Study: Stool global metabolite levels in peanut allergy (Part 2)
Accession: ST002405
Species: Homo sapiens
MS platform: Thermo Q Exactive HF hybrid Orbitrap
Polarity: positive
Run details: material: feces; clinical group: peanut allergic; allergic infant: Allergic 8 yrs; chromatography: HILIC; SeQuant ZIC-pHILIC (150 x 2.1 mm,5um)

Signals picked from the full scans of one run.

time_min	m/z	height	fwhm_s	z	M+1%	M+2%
11.31	88.0764	1.5e5	33	-	-	-
11.31	190.1081	1.5e5	25	-	-	-
11.31	304.1670	1.4e5	17	-	-	-
11.31	273.1458	1.3e5	13	-	-	-
11.31	347.2017	1.1e5	17	-	-	-
11.33	148.0430	6.1e5	12	-	-	-
11.33	260.0777	3.4e5	19	-	-	-
11.33	88.0400	1.8e5	14	-	-	-
11.36	291.1563	5.2e5	14	1	14	-
11.36	102.0920	3.4e5	21	-	-	-
11.36	304.1646	1.3e5	24	-	-	-
11.36	258.1575	1.3e5	19	-	-	-
11.36	255.0960	1.2e5	17	-	-	-
11.36	194.1033	1.1e5	19	-	-	-
11.36	203.1029	1.1e5	10	-	-	-
11.39	134.0816	7.4e5	24	-	-	-
11.39	291.1537	6.4e5	11	1	12	-
11.39	279.1175	4.4e5	10	-	-	-
11.39	269.1506	4.4e5	39	1	16	-
11.39	279.1198	3.8e5	13	-	-	-
11.39	234.0778	3.2e5	21	-	-	-
11.39	164.0922	3.2e5	18	-	-	-
11.39	303.1363	2.1e5	22	-	-	-
11.39	264.1065	2.0e5	20	-	-	-
11.39	313.1383	1.3e5	7	-	-	-
11.41	139.0183	2.5e5	17	-	-	-
11.41	269.1143	2.2e5	13	-	-	-
11.41	269.1117	2.1e5	17	-	-	-
11.41	192.0868	1.8e5	18	-	-	-
11.41	152.1286	1.8e5	19	-	-	-
11.41	163.1332	1.7e5	36	-	-	-
11.41	255.0986	1.4e5	12	-	-	-
11.41	214.0718	1.3e5	15	-	-	-
11.41	105.0429	1.3e5	22	-	-	-
11.41	320.7087	1.2e5	24	-	-	-
11.44	273.1429	1.1e5	13	-	-	-
11.44	383.1181	1.1e5	55	-	-	-
11.46	269.1481	3.5e5	44	1	20	-
11.46	234.0780	2.5e5	8	-	-	-
11.46	146.9809	1.4e5	29	-	-	-
11.46	256.0913	1.2e5	21	-	-	-
11.46	189.1698	1.2e5	14	-	-	-
11.46	306.1163	1.1e5	18	-	-	-
11.48	244.2027	6.5e5	10	-	-	-
11.48	126.0224	4.4e5	12	-	-	-
11.48	213.0987	4.0e5	14	-	-	-
11.48	274.1408	3.4e5	25	1	14	-
11.48	164.0920	2.3e5	15	-	-	-
11.48	84.0814	2.0e5	13	-	-	-
11.48	148.0433	1.8e5	6	-	-	-
11.48	121.0694	1.7e5	18	-	-	-
11.48	233.1143	1.3e5	18	-	-	-
11.48	256.0940	1.2e5	16	-	-	-
11.50	196.0820	7.4e5	11	-	-	-
11.50	160.1085	5.4e5	14	-	-	-
11.50	130.0866	2.8e5	27	-	-	-
11.50	195.0878	1.7e5	20	-	-	-
11.50	277.1407	1.4e5	27	-	-	-
11.53	330.1378	5.0e5	31	-	-	-
11.53	253.1196	1.4e5	16	-	-	-
11.53	219.0985	1.3e5	22	-	-	-
11.55	213.0979	3.1e5	29	-	-	-
11.55	252.1065	2.7e5	30	-	-	-
11.55	267.0961	1.9e5	15	-	-	-
11.55	298.1491	1.8e5	20	-	-	-
11.55	267.0987	1.8e5	18	-	-	-
11.55	147.0447	1.7e5	11	-	-	-
11.55	253.1170	1.4e5	19	-	-	-
11.55	342.1411	1.1e5	22	-	-	-
11.58	330.1406	4.4e5	34	-	-	-
11.58	171.1131	3.2e5	31	-	-	-
11.58	169.0977	2.5e5	28	-	-	-
11.58	329.1688	2.1e5	22	-	-	-
11.58	259.1414	1.8e5	8	-	-	-
11.58	298.1523	1.7e5	16	-	-	-
11.58	228.0986	1.5e5	12	-	-	-
11.58	274.1045	1.5e5	16	-	-	-
11.58	189.0762	1.5e5	12	-	-	-
11.58	306.1201	1.4e5	7	-	-	-
11.58	141.5817	1.3e5	11	-	-	-
11.58	150.0809	1.2e5	13	-	-	-
11.58	277.1380	1.2e5	32	-	-	-
11.61	135.1019	5.2e5	35	-	-	-
11.61	176.0920	3.5e5	30	-	-	-
11.61	139.0182	3.3e5	16	-	-	-
11.61	171.1496	2.4e5	27	-	-	-
11.61	90.0919	2.4e5	16	-	-	-
11.61	274.1019	1.8e5	15	-	-	-
11.61	141.0663	1.8e5	26	-	-	-
11.61	163.0604	1.2e5	20	-	-	-
11.61	123.0405	1.1e5	26	-	-	-
11.63	157.0611	5.2e5	13	-	-	-
11.63	202.0715	4.7e5	18	-	-	-
11.63	252.1087	4.6e5	14	1	19	-
11.63	274.1383	4.1e5	30	-	-	-
11.63	152.1284	2.9e5	25	-	-	-
11.63	169.1341	2.8e5	23	-	-	-
11.63	258.1071	2.8e5	16	-	-	-
11.63	258.1096	2.5e5	19	-	-	-
11.63	228.0966	2.1e5	12	-	-	-
11.63	290.1359	2.0e5	30	-	-	-
11.63	85.0290	2.0e5	23	-	-	-
11.63	342.1376	1.5e5	20	-	-	-
11.63	145.0500	1.1e5	24	-	-	-
11.66	113.0003	7.1e5	15	-	-	-
11.66	348.1269	4.2e5	18	-	-	-
11.66	348.1304	3.9e5	14	-	-	-
11.66	170.0427	3.3e5	6	-	-	-
11.66	176.0688	2.8e5	13	-	-	-
11.66	291.1198	2.3e5	18	1	22	-
11.66	173.0925	2.1e5	15	-	-	-
11.66	130.0868	2.0e5	10	-	-	-
11.66	164.0671	1.9e5	25	-	-	-
11.66	148.4889	1.6e5	19	-	-	-
11.66	148.0854	1.2e5	13	-	-	-
11.69	147.6331	2.9e5	19	-	-	-
11.69	169.1339	2.1e5	26	-	-	-
11.69	157.0972	1.6e5	9	-	-	-
11.69	130.0231	1.3e5	18	-	-	-
11.71	149.0579	7.1e5	13	1	19	-
11.71	276.1199	4.0e5	16	1	22	62
11.71	147.9953	2.5e5	19	-	-	-
11.71	248.1114	2.2e5	16	-	-	-
11.71	231.1076	1.8e5	18	-	-	-
11.71	305.1687	1.5e5	19	-	-	-
11.71	158.0817	1.5e5	11	-	-	-
11.71	404.1653	1.2e5	13	-	-	-
11.73	276.1177	4.6e5	15	1	19	-
11.73	171.1133	2.1e5	16	-	-	-
11.73	133.0613	1.7e5	10	-	-	-
11.73	141.0663	1.7e5	21	-	-	-
11.73	147.6666	1.5e5	12	-	-	-
11.73	90.0707	1.5e5	22	-	-	-
11.73	148.4561	1.4e5	10	-	-	-
11.73	115.0870	1.3e5	13	-	-	-
11.73	131.0342	1.2e5	11	-	-	-
11.73	248.0597	1.2e5	5	-	-	-
11.73	136.0637	1.1e5	5	-	-	-
11.73	295.1116	1.1e5	10	-	-	-
11.75	190.0715	3.6e5	9	-	-	-
11.75	203.1386	3.5e5	20	-	-	-
11.75	290.1330	2.4e5	34	-	-	-
11.75	158.0812	2.2e5	15	-	-	-
11.75	248.1139	2.2e5	15	-	-	-
11.75	169.0975	2.0e5	18	-	-	-
11.75	257.1482	1.7e5	20	-	-	-
11.75	147.6345	1.6e5	11	-	-	-
11.75	417.1960	1.4e5	7	-	-	-
11.75	180.1228	1.3e5	19	-	-	-
11.75	222.0980	1.2e5	10	-	-	-
11.75	289.1854	1.1e5	25	-	-	-
11.75	170.5902	1.1e5	10	-	-	-
11.75	265.1210	1.1e5	12	-	-	-
11.78	280.1035	6.5e5	17	1	13	-
11.78	144.9825	4.8e5	39	-	-	-
11.78	170.0428	3.5e5	10	-	-	-
11.78	278.1243	2.7e5	11	-	-	-
11.78	351.1777	2.5e5	19	1	15	-
11.78	220.0806	2.5e5	19	-	-	-
11.78	173.0562	2.2e5	6	-	-	-
11.78	90.0711	2.0e5	13	-	-	-
11.78	157.0976	1.9e5	7	-	-	-
11.78	72.0451	1.8e5	12	-	-	-
11.78	490.1796	1.4e5	13	-	-	-
11.78	295.1148	1.3e5	10	-	-	-
11.78	257.1510	1.3e5	10	-	-	-
11.78	90.0405	1.3e5	10	-	-	-
11.78	166.0864	1.2e5	7	-	-	-
11.80	104.0516	4.1e5	6	-	-	-
11.80	139.0182	3.2e5	19	-	-	-
11.80	220.0824	2.6e5	22	-	-	-
11.80	203.1134	2.1e5	22	-	-	-
11.80	231.1098	1.7e5	23	-	-	-
11.80	490.1750	1.7e5	15	-	-	-
11.80	171.1496	1.6e5	14	-	-	-
11.80	90.0921	1.6e5	16	-	-	-
11.80	146.1182	1.6e5	11	-	-	-
11.80	248.0571	1.3e5	11	-	-	-
11.80	158.0449	1.2e5	16	-	-	-
11.82	104.0900	5.7e5	11	-	-	-
11.82	118.1093	4.0e5	10	-	-	-
11.82	299.1585	3.9e5	15	1	27	-
11.82	104.0520	3.8e5	7	-	-	-
11.82	351.1740	3.8e5	19	-	-	-
11.82	85.0483	2.4e5	16	-	-	-
11.82	273.1540	1.8e5	10	-	-	-
11.82	242.1850	1.3e5	17	-	-	-
11.82	288.1198	1.2e5	12	-	-	-
11.82	234.0970	1.1e5	16	-	-	-
11.85	69.0343	6.4e5	7	-	-	-
11.85	118.0627	2.9e5	10	-	-	-
11.85	184.1087	2.5e5	7	-	-	-
11.85	128.0711	2.3e5	10	-	-	-
11.85	308.1351	1.1e5	13	-	-	-
11.85	86.0970	1.1e5	17	-	-	-
11.87	258.1546	2.2e5	18	-	-	-
11.87	256.0801	1.9e5	17	-	-	-
11.89	299.1615	3.9e5	15	1	27	-
11.89	189.1240	3.7e5	7	-	-	-
11.89	162.0765	3.6e5	23	-	-	-
